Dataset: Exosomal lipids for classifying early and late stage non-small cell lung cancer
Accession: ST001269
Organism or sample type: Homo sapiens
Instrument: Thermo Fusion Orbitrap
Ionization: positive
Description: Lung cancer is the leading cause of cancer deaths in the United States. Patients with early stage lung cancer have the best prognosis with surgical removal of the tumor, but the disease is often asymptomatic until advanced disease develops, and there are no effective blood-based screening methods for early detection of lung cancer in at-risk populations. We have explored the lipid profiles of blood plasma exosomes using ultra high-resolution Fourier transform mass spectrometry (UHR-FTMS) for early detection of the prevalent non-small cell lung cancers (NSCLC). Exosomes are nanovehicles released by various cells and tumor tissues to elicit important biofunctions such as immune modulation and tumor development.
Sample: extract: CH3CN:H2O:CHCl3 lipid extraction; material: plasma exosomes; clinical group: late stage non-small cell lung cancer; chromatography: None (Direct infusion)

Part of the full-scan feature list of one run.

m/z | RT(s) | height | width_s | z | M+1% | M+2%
647.459 | 284 | 2.0e6 | 129 | - | - | -
810.601 | 284 | 1.4e6 | 43 | - | - | -
902.817 | 284 | 3.2e5 | 27 | - | - | -
881.756 | 284 | 2.1e5 | 48 | - | - | -
1215.035 | 294 | 8.6e4 | 43 | - | - | -
333.204 | 300 | 7.8e4 | 43 | - | - | -
729.591 | 300 | 7.7e4 | 54 | - | - | -
648.462 | 305 | 9.2e5 | 124 | - | - | -
902.817 | 305 | 3.5e5 | 54 | - | - | -
222.157 | 305 | 8.4e4 | 59 | - | - | -
210.185 | 305 | 7.4e4 | 75 | - | - | -
538.539 | 305 | 6.1e4 | 43 | - | - | -
322.319 | 305 | 5.4e4 | 38 | - | - | -
810.601 | 311 | 1.4e6 | 43 | - | - | -
904.830 | 311 | 1.0e5 | 81 | - | - | -
207.174 | 311 | 7.8e4 | 27 | - | - | -
362.330 | 311 | 7.5e4 | 70 | - | - | -
329.243 | 311 | 7.3e4 | 167 | - | - | -
824.770 | 311 | 7.1e4 | 86 | - | - | -
801.552 | 311 | 6.6e4 | 81 | - | - | -
227.164 | 311 | 6.5e4 | 54 | - | - | -
789.619 | 316 | 1.5e5 | 43 | - | - | -
251.164 | 321 | 6.5e4 | 81 | - | - | -
626.844 | 321 | 6.1e4 | 38 | - | - | -
573.161 | 327 | 8.8e4 | 151 | - | - | -
425.215 | 332 | 9.1e4 | 108 | - | - | -
746.606 | 332 | 6.1e4 | 70 | - | - | -
472.902 | 337 | 1.2e5 | 161 | - | - | -
669.180 | 337 | 6.6e4 | 27 | - | - | -
634.876 | 348 | 7.3e5 | 151 | - | - | -
702.864 | 348 | 4.9e5 | 151 | - | - | -
436.870 | 348 | 1.3e5 | 161 | - | - | -
760.822 | 348 | 1.0e5 | 129 | - | - | -
558.857 | 348 | 6.8e4 | 75 | - | - | -
583.879 | 348 | 5.5e4 | 38 | - | - | -
906.826 | 354 | 1.2e5 | 97 | - | - | -
876.570 | 364 | 6.3e4 | 59 | - | - | -
881.756 | 370 | 2.0e5 | 38 | - | - | -
767.578 | 370 | 7.2e4 | 118 | - | - | -
1023.773 | 370 | 6.3e4 | 48 | - | - | -
280.263 | 370 | 6.1e4 | 75 | - | - | -
906.760 | 370 | 5.9e4 | 27 | - | - | -
567.892 | 375 | 9.8e4 | 161 | - | - | -
709.136 | 375 | 7.9e4 | 124 | - | - | -
499.905 | 375 | 7.5e4 | 118 | - | - | -
410.346 | 375 | 7.4e4 | 124 | - | - | -
560.872 | 375 | 7.4e4 | 91 | - | - | -
904.831 | 381 | 9.2e4 | 75 | - | - | -
730.538 | 381 | 9.1e4 | 145 | - | - | -
725.557 | 381 | 8.6e4 | 242 | - | - | -
332.292 | 381 | 7.9e4 | 97 | - | - | -
1321.162 | 381 | 7.2e4 | 102 | - | - | -
278.183 | 381 | 7.1e4 | 54 | - | - | -
257.247 | 381 | 6.9e4 | 92 | - | - | -
322.319 | 381 | 6.8e4 | 22 | - | - | -
682.640 | 381 | 6.1e4 | 97 | - | - | -
553.459 | 381 | 6.0e4 | 59 | - | - | -
708.820 | 386 | 1.2e5 | 124 | - | - | -
676.864 | 386 | 1.0e5 | 97 | - | - | -
635.880 | 386 | 9.0e4 | 102 | - | - | -
777.123 | 386 | 6.9e4 | 102 | - | - | -
737.167 | 386 | 5.8e4 | 81 | - | - | -
705.582 | 386 | 5.5e4 | 59 | - | - | -
620.077 | 386 | 5.4e4 | 38 | - | - | -
641.149 | 391 | 1.3e5 | 172 | - | - | -
259.190 | 391 | 9.1e4 | 231 | - | - | -
193.159 | 391 | 5.6e4 | 97 | - | - | -
338.342 | 397 | 1.3e7 | 59 | 1 | 1 | -
926.817 | 397 | 8.6e4 | 59 | - | - | -
304.248 | 397 | 7.5e4 | 151 | - | - | -
362.330 | 397 | 7.3e4 | 48 | - | - | -
907.772 | 397 | 6.9e4 | 129 | - | - | -
640.833 | 402 | 1.3e5 | 167 | - | - | -
328.205 | 402 | 8.5e4 | 108 | - | - | -
465.218 | 402 | 7.8e4 | 145 | - | - | -
729.591 | 402 | 7.2e4 | 59 | - | - | -
505.174 | 402 | 5.9e4 | 97 | - | - | -
415.212 | 407 | 8.8e4 | 172 | - | - | -
186.149 | 407 | 8.5e4 | 167 | - | - | -
538.539 | 407 | 7.9e4 | 48 | - | - | -
816.703 | 407 | 7.7e4 | 178 | - | - | -
693.637 | 407 | 7.7e4 | 38 | - | - | -
367.376 | 407 | 6.7e4 | 43 | - | - | -
552.635 | 407 | 6.6e4 | 59 | - | - | -
670.650 | 407 | 6.4e4 | 70 | - | - | -
837.620 | 413 | 7.4e4 | 145 | - | - | -
309.279 | 418 | 7.5e4 | 54 | - | - | -
700.484 | 424 | 8.4e4 | 97 | - | - | -
744.554 | 424 | 7.9e4 | 38 | - | - | -
465.143 | 424 | 7.8e4 | 188 | - | - | -
358.308 | 424 | 7.7e4 | 221 | - | - | -
275.162 | 424 | 7.6e4 | 65 | - | - | -
228.232 | 424 | 6.8e4 | 59 | - | - | -
280.263 | 424 | 6.3e4 | 48 | - | - | -
810.601 | 429 | 1.5e6 | 97 | - | - | -
848.770 | 429 | 6.8e5 | 199 | - | - | -
900.801 | 429 | 4.6e5 | 194 | - | - | -
902.817 | 429 | 3.6e5 | 97 | - | - | -
881.757 | 429 | 2.2e5 | 70 | - | - | -
793.609 | 429 | 2.2e5 | 167 | - | - | -
